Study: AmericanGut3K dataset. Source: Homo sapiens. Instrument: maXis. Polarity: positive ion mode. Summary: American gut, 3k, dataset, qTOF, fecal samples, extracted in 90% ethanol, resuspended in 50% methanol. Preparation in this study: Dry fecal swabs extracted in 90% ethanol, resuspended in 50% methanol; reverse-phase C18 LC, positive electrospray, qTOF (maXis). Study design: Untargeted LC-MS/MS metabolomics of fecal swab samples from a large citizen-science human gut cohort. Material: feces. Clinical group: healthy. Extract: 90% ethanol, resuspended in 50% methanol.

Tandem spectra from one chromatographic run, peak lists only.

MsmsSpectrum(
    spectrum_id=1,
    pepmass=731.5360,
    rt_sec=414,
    data=[(255.2333,100),(256.2368,20),(731.5349,17),(713.5067,8),(133.0871,7),(89.0608,6),(714.5093,2),(507.2785,2),(177.1120,2),(257.2381,2)]
)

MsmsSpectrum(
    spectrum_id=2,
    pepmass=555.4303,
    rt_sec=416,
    data=[(255.2330,100),(256.2364,19),(537.4004,15),(555.4304,7),(538.4033,5),(133.0866,4),(89.0602,3),(257.2397,2),(331.1747,1)]
)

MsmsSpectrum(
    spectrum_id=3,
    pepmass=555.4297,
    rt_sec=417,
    data=[(255.2330,100),(256.2365,17),(537.3994,15),(555.4280,6),(538.4030,5),(89.0610,3),(133.0876,3),(257.2401,2),(177.1138,1)]
)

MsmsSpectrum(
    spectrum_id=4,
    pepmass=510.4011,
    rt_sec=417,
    data=[(255.2333,100),(256.2367,19),(493.3749,11),(510.4013,7),(494.3718,3),(257.2373,3),(89.0596,3),(177.1134,2),(133.0843,2)]
)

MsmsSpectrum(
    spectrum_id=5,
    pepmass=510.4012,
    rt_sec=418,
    data=[(255.2333,100),(256.2365,19),(493.3752,12),(510.4013,7),(494.3765,4),(133.0870,2),(257.2364,1),(89.0598,1),(177.1112,1)]
)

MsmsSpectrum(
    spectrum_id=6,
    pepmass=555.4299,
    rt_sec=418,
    data=[(255.2334,100),(256.2365,17),(537.3997,15),(555.4295,6),(538.4029,4),(89.0602,4),(133.0869,3),(257.2376,2),(177.1126,1),(387.3153,1)]
)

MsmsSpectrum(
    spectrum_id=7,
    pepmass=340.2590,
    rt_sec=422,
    data=[(340.2548,100),(317.2302,27),(174.9935,25),(265.2549,21),(164.1549,20),(76.0399,19),(293.1678,17)]
)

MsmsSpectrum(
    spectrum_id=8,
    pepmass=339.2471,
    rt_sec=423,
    data=[(339.2493,100),(337.2499,12),(95.0823,10),(180.0924,9),(77.0057,8),(149.1315,8),(207.1727,8),(299.1759,8),(271.1710,8),(171.1356,7),(196.1635,5)]
)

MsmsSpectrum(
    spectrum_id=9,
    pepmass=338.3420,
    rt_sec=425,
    data=[(338.3375,100),(321.2898,56),(226.2221,47),(203.0801,46),(100.0716,43),(159.1183,43),(336.2588,40),(93.0718,37),(268.2975,37),(309.1328,36),(296.3429,31),(147.1150,27),(238.1165,27),(303.3039,27),(241.1288,26),(135.1231,23)]
)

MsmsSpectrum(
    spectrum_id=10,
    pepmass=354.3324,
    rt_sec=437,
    data=[(331.3035,100),(313.2905,18),(95.0136,13),(314.2932,11),(332.3270,10),(139.1144,10),(147.0891,9),(131.0914,8),(139.1512,8),(111.0693,8),(333.2974,8),(95.0886,7),(77.0036,7),(89.0644,7),(127.0936,6),(332.3000,6),(341.1884,6),(135.0837,6),(332.2674,6),(229.2108,6),(165.0929,6),(337.1205,6),(338.3390,6),(193.1908,5),(227.1833,5),(114.1318,5),(117.0796,5),(122.1051,5),(123.1159,5),(181.1471,5),(295.2730,5),(352.2893,5),(320.2894,4),(168.0832,4)]
)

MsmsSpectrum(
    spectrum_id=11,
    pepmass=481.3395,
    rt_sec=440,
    data=[(283.2633,100),(479.3368,62),(133.0889,44),(284.2697,28),(89.0611,26),(177.1169,25),(479.2950,13),(481.3352,12),(269.2505,11),(285.2658,7),(117.0976,6),(133.0575,6),(243.1523,6),(135.0933,6),(269.2742,6),(193.1119,5),(245.1848,5),(131.0723,5),(327.2175,5),(439.3481,5),(479.3980,5),(367.1984,5),(221.2172,5),(478.4946,5),(397.2471,4),(91.0727,4),(222.1242,4),(326.7948,4),(175.0917,4),(423.3732,4),(99.1293,4),(345.3320,4),(221.1232,4),(229.1564,4),(309.1527,4),(465.3970,4)]
)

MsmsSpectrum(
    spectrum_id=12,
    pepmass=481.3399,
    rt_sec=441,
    data=[(283.2645,100),(479.3361,27),(89.0607,24),(284.2681,21),(133.0865,18),(177.1147,10),(134.0923,5),(109.1021,5),(102.0700,5),(144.0796,3),(87.0443,3),(123.1155,3),(239.1252,3),(83.0871,3),(199.1276,3),(283.1866,3),(95.0911,3),(131.0768,2),(276.1645,2),(203.0299,2),(153.1352,2),(173.1348,2),(470.3324,2),(283.3436,2),(211.2092,2),(285.2184,2),(115.1125,2),(177.0925,2),(254.1484,2),(479.2327,2),(203.8793,2),(341.1949,2),(91.0754,2),(257.2558,2),(266.1703,2),(464.3259,2)]
)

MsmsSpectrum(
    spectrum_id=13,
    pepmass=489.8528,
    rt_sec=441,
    data=[(283.2644,100),(171.1364,16),(133.0868,15),(284.2642,9),(488.2990,7),(177.1145,6),(89.0622,5),(95.0848,5),(172.1373,5),(178.1155,5),(87.0438,4),(175.0996,4),(329.2365,4),(199.1709,3),(286.2806,3),(144.0768,3),(134.0873,3),(296.3445,3),(297.2371,3),(463.3930,3),(235.1214,3),(276.1570,3),(312.7254,3),(372.1757,3),(202.1316,3),(487.3533,3),(370.2648,3),(377.2111,3),(283.3564,2),(81.0683,2),(125.1337,2),(191.0901,2),(296.3124,2),(398.2545,2),(127.1467,2),(255.2308,2)]
)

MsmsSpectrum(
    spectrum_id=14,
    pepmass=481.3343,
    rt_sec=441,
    data=[(283.2645,100),(133.0863,22),(89.0606,21),(284.2675,19),(177.1134,11),(479.3346,11),(155.0990,6),(221.1431,4),(102.0701,4),(239.2417,3),(285.2770,3),(175.0981,3),(80.0545,3),(166.0920,2),(131.0696,2),(87.0452,2),(327.2043,2),(265.1685,2),(83.0867,2),(283.2213,2),(155.1871,2),(283.1648,2),(478.8402,2),(117.0888,2),(178.1165,2),(85.1047,1),(220.1259,1),(275.1311,1),(282.8748,1),(123.1167,1),(222.1477,1),(232.1314,1),(139.1436,1),(256.2338,1),(306.1520,1)]
)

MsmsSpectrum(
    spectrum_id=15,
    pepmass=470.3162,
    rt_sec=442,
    data=[(283.2642,100),(284.2648,32),(133.0887,10),(89.0601,6),(97.1041,6),(239.2368,6),(95.0888,4),(333.1892,4),(85.1016,4),(406.9249,4),(172.0651,4),(338.1534,4),(241.2190,3),(90.0663,3),(123.1130,3),(166.0898,3),(197.1197,3),(155.0989,3),(83.0862,3),(165.1655,3),(307.2191,3),(107.0862,3),(151.1474,3),(189.1557,3),(383.0128,3),(398.2471,3),(455.3130,3),(120.0929,3),(134.0887,3),(355.2239,3),(232.1349,3),(309.1782,3),(459.2722,3),(242.2858,2)]
)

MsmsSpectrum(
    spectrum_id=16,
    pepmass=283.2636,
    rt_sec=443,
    data=[(283.2648,100),(83.0851,15),(81.0701,15),(86.1052,12),(263.2390,12),(96.0913,10),(281.2905,10),(85.1025,10),(137.1434,10),(247.2407,9),(209.1880,9),(242.2788,9),(109.1012,8),(125.0982,7),(179.1443,7),(205.2003,7),(206.1983,7),(264.2178,7),(183.1639,7),(97.1011,6),(165.1277,6),(117.0673,6),(171.1290,5),(207.1713,5),(245.2252,5)]
)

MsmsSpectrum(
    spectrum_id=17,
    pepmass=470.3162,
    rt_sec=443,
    data=[(283.2635,100),(284.2645,18),(239.2367,12),(470.3181,9),(133.0869,6),(89.0607,6),(210.1212,4),(85.1027,4),(166.0906,3),(131.0699,3),(188.1024,3),(95.0886,3),(221.1403,3),(177.1172,3),(240.2368,2),(467.3832,2),(146.0923,2),(123.1176,2),(351.2126,2),(168.1956,2),(285.2776,2),(145.0788,2),(212.1235,2),(421.2438,2),(436.3048,2),(276.1617,2),(309.1970,2),(460.2740,2),(178.1185,2),(340.2124,2)]
)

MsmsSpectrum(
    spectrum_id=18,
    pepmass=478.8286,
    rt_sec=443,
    data=[(283.2650,100),(239.2415,15),(133.0866,14),(89.0607,13),(284.2692,13),(221.1467,7),(255.2301,5),(285.2733,5),(95.0843,4),(353.2224,3),(177.1157,3),(239.1441,3),(470.7273,3),(166.0949,3),(99.0820,3),(209.1215,3),(83.0851,2),(157.1161,2),(113.1359,2),(164.9020,2),(311.3135,2),(428.0970,2),(471.3165,2),(419.2267,2),(471.8167,2),(472.7260,2),(477.3164,2),(86.1070,2)]
)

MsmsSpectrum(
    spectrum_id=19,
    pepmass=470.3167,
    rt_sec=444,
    data=[(283.2659,100),(470.3194,19),(284.2686,19),(89.0605,19),(239.2322,10),(210.1196,7),(177.1154,6),(81.0719,6),(166.0923,5),(188.1001,5),(206.0974,5),(144.0752,5),(467.2869,5),(137.1346,5),(411.3184,4),(257.1614,4),(315.1887,4),(285.2691,4),(322.3087,4),(188.0723,4),(160.1068,3),(139.8548,3),(227.1677,3),(119.0828,3),(147.0635,3),(241.2428,3),(282.2440,3),(237.2283,3),(419.2192,3),(98.1019,3),(445.2655,3),(101.0589,3),(264.1991,3),(284.2238,3),(353.2206,3),(428.3093,3)]
)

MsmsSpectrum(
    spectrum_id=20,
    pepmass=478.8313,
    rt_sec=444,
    data=[(283.2632,100),(284.2654,19),(89.0610,16),(133.0869,10),(255.2329,10),(177.1108,7),(232.1301,6),(239.2392,6),(95.0834,5),(221.1437,4),(284.2334,4),(254.1446,4),(144.0818,3),(478.8384,3),(98.9863,3),(102.0700,3),(256.2077,3),(155.1910,3),(470.3176,2),(462.5266,2),(295.1561,2),(431.1357,2),(149.1323,2),(325.2984,2),(329.7355,2),(477.3227,2),(166.0826,2),(171.1391,2),(253.2718,2),(314.2074,2),(178.1180,2),(200.1695,2),(443.2602,2)]
)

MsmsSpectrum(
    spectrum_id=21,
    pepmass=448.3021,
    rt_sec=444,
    data=[(283.2649,100),(89.0611,13),(239.2358,13),(183.1753,12),(171.1387,11),(284.2725,10),(98.9839,9),(446.2456,9),(188.1026,8),(135.0923,8),(285.2694,7),(82.0720,6),(283.1842,6),(255.2314,6),(103.0393,6),(239.1053,6),(239.1498,6),(95.0866,6),(172.1424,6),(435.2036,6),(437.2113,6),(90.0639,5),(123.0497,5),(165.0504,5),(182.0820,5),(175.1010,5),(179.9711,5),(199.0706,4),(223.2328,4),(377.2125,4),(104.9149,4),(240.2407,4)]
)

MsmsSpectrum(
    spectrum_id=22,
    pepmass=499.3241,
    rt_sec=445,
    data=[(499.3252,100),(283.2643,23),(496.8190,4),(497.3424,3),(89.0595,3),(382.2994,3),(199.1721,2),(284.2565,2),(496.3314,2),(347.8584,2),(171.1333,2),(133.0878,2),(227.2092,2),(210.1241,1),(404.2097,1),(189.1110,1),(438.2044,1),(191.1110,1),(99.0823,1),(201.8397,1),(380.7083,1),(384.2597,1),(221.1392,1),(283.1805,1),(234.1025,1),(295.7178,1),(81.0700,1),(416.2607,1),(439.6722,1),(109.1007,1),(293.8625,1)]
)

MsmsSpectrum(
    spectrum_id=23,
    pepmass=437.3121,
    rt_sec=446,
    data=[(283.2655,100),(133.0878,40),(98.9846,30),(89.0606,20),(221.1468,17),(177.1139,14),(284.2651,12),(377.2765,8),(123.1201,8),(239.2444,8),(435.3027,7),(265.1652,6),(157.0209,6),(102.0648,6),(373.9839,6),(123.0484,5),(261.2581,5),(422.3538,4),(95.0865,4),(135.1156,4),(240.1376,4),(107.0695,4),(124.1221,4),(131.0714,4),(109.1008,4),(124.0806,4),(134.0923,4),(240.2396,4),(378.2657,3),(85.0999,3),(137.1328,3),(239.1487,3),(359.2009,3),(116.9960,3),(309.1984,3)]
)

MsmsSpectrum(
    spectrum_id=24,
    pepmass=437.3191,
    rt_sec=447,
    data=[(283.2665,100),(98.9862,33),(89.0579,21),(177.1128,20),(133.0867,19),(95.0857,12),(109.1000,12),(123.1201,10),(283.2051,10),(149.0825,9),(284.2739,9),(172.1516,8),(131.0733,7),(205.0697,7),(375.2807,7),(239.2301,5),(265.1641,5),(377.2248,5),(116.9951,5),(87.0424,5),(259.2902,5),(199.0086,4),(435.3078,4),(107.0689,4),(257.2325,4),(179.0138,4),(379.3248,4),(286.2173,4)]
)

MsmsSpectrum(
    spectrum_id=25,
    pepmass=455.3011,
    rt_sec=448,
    data=[(455.2998,100),(199.1631,12),(133.1003,8),(201.1683,8),(135.1129,7),(288.2850,6),(307.6786,6),(396.2192,6),(89.0613,5),(185.8370,5),(98.9881,5),(119.0850,5),(131.0830,5),(409.1974,4),(452.5255,4),(335.2976,4),(193.9557,4),(453.3285,4)]
)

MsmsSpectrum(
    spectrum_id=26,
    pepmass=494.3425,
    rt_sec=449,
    data=[(283.2644,100),(309.2838,38),(284.2722,31),(310.2844,22),(255.2315,22),(89.0599,21),(133.0880,15),(283.1823,10),(256.2364,8),(247.2442,8),(143.1418,7),(125.0820,6),(253.1227,6),(171.1441,5),(177.1134,5),(122.1043,5),(178.1207,5),(251.0448,5),(483.2518,4),(221.1469,4),(283.7953,4),(265.1721,4),(347.1621,4),(360.7306,4),(121.1068,4),(172.1470,4),(134.0907,4),(219.2103,4),(284.1735,4),(98.9849,3),(245.2215,3),(188.1574,3),(285.3274,3),(307.7326,3)]
)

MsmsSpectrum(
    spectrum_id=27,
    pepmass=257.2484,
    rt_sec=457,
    data=[(257.2509,100),(85.1000,14),(135.1194,13),(240.2706,10),(83.0900,9),(125.0944,9),(157.0996,8),(145.1227,7),(117.0896,7),(95.0852,6),(115.1109,6),(237.2124,6),(89.0591,5),(99.1186,5),(139.1103,5),(81.0709,5),(159.1387,4)]
)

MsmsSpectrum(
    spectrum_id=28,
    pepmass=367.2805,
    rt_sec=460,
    data=[(367.2858,100),(365.2958,13),(309.1659,7),(249.0823,6),(109.0961,5),(305.2863,5),(266.9992,4),(348.2545,4),(285.0139,4)]
)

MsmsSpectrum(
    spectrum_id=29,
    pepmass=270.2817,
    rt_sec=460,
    data=[(270.2810,100),(85.1035,2),(226.2538,2),(86.1041,2),(167.0085,2)]
)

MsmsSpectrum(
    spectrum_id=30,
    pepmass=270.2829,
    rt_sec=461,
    data=[(270.2806,100),(166.0551,3),(83.9771,3),(172.1653,2),(187.1102,2),(188.0837,2),(135.1102,2),(85.0986,2)]
)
